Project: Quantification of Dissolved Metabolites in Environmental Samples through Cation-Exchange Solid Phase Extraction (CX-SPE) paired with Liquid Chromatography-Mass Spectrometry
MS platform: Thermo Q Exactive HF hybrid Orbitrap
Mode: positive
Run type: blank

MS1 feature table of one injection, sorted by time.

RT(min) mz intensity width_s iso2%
0.47 182.190 2.3e4 16 -
0.47 210.185 1.7e4 16 -
0.49 282.030 6.9e4 83 -
0.49 61.061 2.1e4 12 -
0.49 108.056 1.7e4 10 -
0.49 180.109 1.7e4 8 -
0.50 126.077 3.0e4 19 -
0.50 398.994 2.2e4 21 -
0.50 461.273 2.2e4 11 -
0.50 366.211 2.1e4 40 -
0.50 184.181 2.0e4 6 -
0.50 138.055 1.9e4 8 -
0.50 227.420 1.8e4 4 -
0.50 170.129 1.7e4 18 -
0.54 302.223 1.8e4 35 -
0.54 130.061 1.7e4 11 -
0.54 67.030 1.6e4 9 -
0.55 137.082 2.1e4 7 -
0.57 164.118 1.6e4 9 -
0.58 294.952 5.2e4 86 -
0.58 229.199 2.3e4 62 -
0.58 156.102 1.8e4 14 -
0.58 316.321 1.5e4 5 -
0.60 416.021 2.5e4 64 -
0.60 273.254 1.8e4 20 -
0.60 164.093 1.8e4 15 -
0.60 191.129 1.7e4 29 -
0.60 344.228 1.7e4 6 -
0.61 211.294 3.4e4 15 -
0.61 212.900 3.0e4 65 -
0.61 150.113 2.4e4 74 -
0.61 421.233 2.3e4 30 -
0.61 329.171 2.2e4 30 -
0.61 227.183 2.2e4 10 -
0.61 154.086 2.2e4 27 -
0.61 313.144 2.1e4 14 -
0.61 95.050 2.0e4 29 -
0.61 190.097 1.7e4 7 -
0.63 162.103 3.4e4 92 -
0.63 512.504 2.6e4 72 -
0.63 166.086 2.2e4 78 -
0.63 493.327 2.1e4 43 -
0.63 131.082 1.9e4 12 -
0.63 105.034 1.8e4 6 -
0.65 94.053 2.0e4 9 -
0.65 110.080 1.8e4 11 -
0.65 371.327 1.7e4 10 -
0.66 251.055 2.1e4 26 -
0.66 299.160 2.1e4 14 -
0.66 216.124 1.8e4 7 -
0.66 354.336 1.8e4 17 -
0.66 251.223 1.7e4 6 -
0.68 182.118 1.7e4 15 -
0.69 590.064 1.9e4 6 -
0.69 255.207 1.9e4 14 -
0.69 256.264 1.8e4 13 -
0.69 251.985 1.5e4 8 -
0.69 108.069 1.3e4 8 -
0.71 106.065 2.6e4 8 -
0.71 150.091 2.6e4 74 -
0.71 218.211 1.7e4 17 -
0.72 217.107 2.1e4 19 -
0.72 140.071 2.0e4 18 -
0.72 114.103 1.7e4 6 -
0.72 145.985 1.7e4 10 -
0.72 663.454 1.7e4 13 -
0.74 422.202 2.0e4 16 -
0.74 227.407 1.9e4 6 -
0.76 151.033 2.3e4 61 -
0.76 314.179 2.0e4 18 -
0.76 283.165 1.8e4 8 -
0.76 101.060 1.5e4 8 -
0.77 506.206 3.0e4 82 -
0.77 209.013 2.2e4 15 -
0.77 67.030 2.0e4 12 -
0.77 107.086 1.6e4 4 -
0.79 475.297 2.8e4 77 -
0.79 156.102 2.2e4 32 -
0.79 111.081 2.0e4 19 -
0.79 288.144 1.9e4 17 -
0.79 443.032 1.8e4 9 -
0.79 82.049 1.8e4 12 -
0.79 204.124 1.7e4 8 -
0.79 198.112 1.6e4 8 -
0.79 286.201 1.5e4 6 -
0.79 124.112 1.5e4 5 -
0.79 240.233 1.4e4 8 -
0.80 126.077 3.0e4 9 -
0.80 215.103 1.9e4 14 -
0.80 209.129 1.9e4 5 -
0.80 88.022 1.9e4 35 -
0.80 358.162 1.6e4 9 -
0.80 245.079 1.4e4 8 -
0.83 406.056 2.3e4 7 -
0.83 212.164 2.2e4 11 -
0.83 141.066 2.0e4 41 -
0.83 416.215 1.8e4 22 -
0.83 105.074 1.7e4 21 -
0.85 308.197 2.2e4 8 -
0.85 141.113 2.1e4 52 -
